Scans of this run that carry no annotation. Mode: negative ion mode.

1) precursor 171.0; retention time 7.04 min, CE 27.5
61.0:1.83; 97.1:1.76; 108.9:2.31; 125.0:2.98; 126.2:4.19; 127.1:16.85; 128.1:1.76; 141.1:2.99; 143.9:1.86; 152.0:6.94; 153.1:22.12; 156.2:1.49; 169.1:1.01; 171.0:100.00

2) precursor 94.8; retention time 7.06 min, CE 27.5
94.0:12.27; 94.9:100.00

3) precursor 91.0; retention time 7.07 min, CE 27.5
59.0:3.45; 71.0:7.50; 89.0:1.98; 91.1:100.00

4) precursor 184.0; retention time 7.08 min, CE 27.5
57.2:5.78; 68.8:5.42; 71.0:3.94; 88.9:80.86; 100.9:12.49; 109.0:8.48; 112.9:6.90; 139.0:100.00; 140.0:4.27; 141.1:5.02; 155.1:9.01; 165.0:91.11; 166.0:7.75; 167.0:8.07

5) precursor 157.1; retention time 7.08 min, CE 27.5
85.0:0.52; 101.0:1.06; 102.0:0.52; 111.0:0.86; 112.0:0.87; 113.0:10.86; 117.0:0.97; 127.9:0.85; 138.0:2.62; 139.0:3.50; 157.1:100.00

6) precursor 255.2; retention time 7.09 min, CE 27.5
167.1:3.35; 181.1:3.63; 193.0:3.12; 211.2:10.93; 211.9:5.83; 222.0:7.08; 235.7:31.93; 236.8:100.00; 238.1:15.45; 246.3:15.12; 247.0:7.00; 255.1:25.83

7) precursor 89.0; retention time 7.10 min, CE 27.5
70.9:0.56; 88.9:100.00

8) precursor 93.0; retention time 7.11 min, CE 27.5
92.9:100.00

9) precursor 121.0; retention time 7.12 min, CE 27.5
76.9:3.30; 120.9:100.00

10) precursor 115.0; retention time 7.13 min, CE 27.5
71.0:0.69; 96.9:1.67; 114.9:100.00

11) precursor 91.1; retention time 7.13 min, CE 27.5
58.9:6.85; 70.9:9.70; 88.9:3.77; 91.0:100.00

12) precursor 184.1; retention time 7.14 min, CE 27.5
69.2:11.80; 73.1:8.37; 88.9:83.11; 97.0:7.88; 101.0:29.59; 109.0:16.13; 121.1:8.39; 125.1:19.19; 139.0:100.00; 140.1:11.90; 140.9:15.42; 142.7:8.77; 164.9:98.44; 167.1:16.27

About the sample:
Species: Rattus norvegicus
Mass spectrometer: Thermo Q Exactive Orbitrap
Preparation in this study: Brain hemisphere flash frozen in liquid nitrogen; reversed phase ACE Excel 2 C18-PFP column (100 x 2.1 mm, 2 um); Thermo Q Exactive Orbitrap, positive and negative modes.
Study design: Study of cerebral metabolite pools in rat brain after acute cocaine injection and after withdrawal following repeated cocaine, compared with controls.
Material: brain tissue
Method: negative mode, reversed phase C18-PFP
Sample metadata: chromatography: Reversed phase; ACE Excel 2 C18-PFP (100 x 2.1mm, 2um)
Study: Cocaine administration and withdrawal
Repository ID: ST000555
